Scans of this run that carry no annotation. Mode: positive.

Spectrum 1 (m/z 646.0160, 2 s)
m/z 326.0573 (I 44); m/z 380.8205 (I 43); m/z 534.8759 (I 41); m/z 644.0138 (I 999); m/z 646.0161 (I 100)

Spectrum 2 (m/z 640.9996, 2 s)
m/z 135.0019 (I 268); m/z 298.8988 (I 367); m/z 333.9945 (I 258); m/z 353.8108 (I 258); m/z 409.0165 (I 300); m/z 415.9981 (I 248); m/z 422.9095 (I 264); m/z 442.7888 (I 258); m/z 452.0239 (I 268); m/z 477.9898 (I 264); m/z 564.9714 (I 306); m/z 602.0231 (I 999); m/z 603.0307 (I 532)

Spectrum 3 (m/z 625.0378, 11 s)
m/z 477.9906 (I 57); m/z 540.0065 (I 133); m/z 541.0083 (I 40); m/z 558.0192 (I 53); m/z 622.0287 (I 999); m/z 623.0319 (I 356)

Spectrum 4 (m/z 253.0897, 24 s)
m/z 93.0440 (I 57); m/z 95.0505 (I 50); m/z 110.0360 (I 110); m/z 110.0705 (I 81); m/z 118.0645 (I 62); m/z 121.0389 (I 60); m/z 127.0505 (I 138); m/z 133.0554 (I 68); m/z 134.0598 (I 77); m/z 135.0681 (I 109); m/z 137.0450 (I 999); m/z 138.0480 (I 89); m/z 146.0596 (I 55); m/z 148.0743 (I 67); m/z 169.1355 (I 70); m/z 190.0857 (I 55); m/z 195.1195 (I 52); m/z 208.0613 (I 67)

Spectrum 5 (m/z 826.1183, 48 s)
m/z 188.0706 (I 327); m/z 205.0974 (I 77); m/z 622.0287 (I 999); m/z 623.0303 (I 136)

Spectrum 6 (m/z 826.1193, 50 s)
m/z 188.0703 (I 329); m/z 205.0970 (I 88); m/z 622.0280 (I 999); m/z 623.0316 (I 137)

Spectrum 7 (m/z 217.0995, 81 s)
m/z 79.0661 (I 50); m/z 107.0498 (I 57); m/z 116.0593 (I 54); m/z 127.0538 (I 49); m/z 130.0488 (I 48); m/z 143.0244 (I 70); m/z 143.0765 (I 65); m/z 144.0802 (I 999); m/z 144.1156 (I 48); m/z 145.0837 (I 140); m/z 146.0650 (I 117); m/z 147.0614 (I 68); m/z 162.0571 (I 64); m/z 181.0619 (I 60); m/z 186.0784 (I 52); m/z 188.9257 (I 54); m/z 203.0761 (I 55); m/z 214.1524 (I 56)

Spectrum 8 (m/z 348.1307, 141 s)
m/z 132.0457 (I 724); m/z 137.0479 (I 183); m/z 150.0529 (I 139); m/z 193.0797 (I 156); m/z 211.0876 (I 247); m/z 216.1123 (I 148); m/z 237.1011 (I 161); m/z 239.0805 (I 230); m/z 244.1083 (I 806); m/z 245.1122 (I 189); m/z 247.0842 (I 161); m/z 265.0917 (I 173); m/z 301.1214 (I 203); m/z 311.1049 (I 177); m/z 313.0929 (I 178); m/z 330.1178 (I 999); m/z 331.1259 (I 372); m/z 348.1326 (I 899)

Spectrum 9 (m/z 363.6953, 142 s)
m/z 101.0728 (I 79); m/z 120.0801 (I 189); m/z 127.0159 (I 79); m/z 132.0445 (I 254); m/z 136.0785 (I 135); m/z 145.0981 (I 105); m/z 147.1141 (I 117); m/z 160.1142 (I 90); m/z 171.1142 (I 83); m/z 181.0962 (I 140); m/z 182.0795 (I 78); m/z 183.0865 (I 81); m/z 198.0915 (I 79); m/z 244.1064 (I 514); m/z 319.1926 (I 87); m/z 330.1202 (I 694); m/z 331.1239 (I 133); m/z 348.1297 (I 999)

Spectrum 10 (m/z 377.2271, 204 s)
m/z 120.0808 (I 224); m/z 123.0701 (I 59); m/z 132.1034 (I 58); m/z 135.0829 (I 98); m/z 144.0684 (I 58); m/z 164.1057 (I 129); m/z 166.1216 (I 201); m/z 182.1166 (I 84); m/z 186.1110 (I 51); m/z 190.0305 (I 59); m/z 200.1277 (I 999); m/z 201.1307 (I 133); m/z 210.1136 (I 60); m/z 217.1353 (I 67); m/z 218.1416 (I 102); m/z 255.1707 (I 115); m/z 323.1986 (I 253); m/z 324.1986 (I 83)

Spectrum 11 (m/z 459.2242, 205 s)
m/z 112.1101 (I 289); m/z 121.0282 (I 86); m/z 144.0808 (I 232); m/z 158.0948 (I 168); m/z 159.0987 (I 93); m/z 168.0826 (I 379); m/z 185.1077 (I 999); m/z 185.1427 (I 77); m/z 186.1107 (I 133); m/z 213.1011 (I 123); m/z 227.1517 (I 118); m/z 234.0699 (I 78); m/z 298.1894 (I 461); m/z 299.1960 (I 82); m/z 300.1547 (I 84); m/z 326.1883 (I 81); m/z 329.1086 (I 83); m/z 416.1595 (I 85)

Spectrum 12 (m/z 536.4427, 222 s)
m/z 112.1132 (I 53); m/z 159.0898 (I 70); m/z 228.1024 (I 53); m/z 231.1150 (I 69); m/z 237.0836 (I 52); m/z 262.1056 (I 60); m/z 350.1577 (I 59); m/z 432.3330 (I 57); m/z 448.3397 (I 309); m/z 449.3450 (I 90); m/z 457.2396 (I 53); m/z 465.3702 (I 102); m/z 466.3653 (I 59); m/z 519.4142 (I 321); m/z 520.4166 (I 129); m/z 521.4283 (I 64); m/z 534.4161 (I 53); m/z 536.4390 (I 999)

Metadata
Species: Mus musculus
MS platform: impact
Method: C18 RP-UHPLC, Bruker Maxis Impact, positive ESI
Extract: methanol-water (1:1)
Health: healthy
Material: caecum tissue
Project: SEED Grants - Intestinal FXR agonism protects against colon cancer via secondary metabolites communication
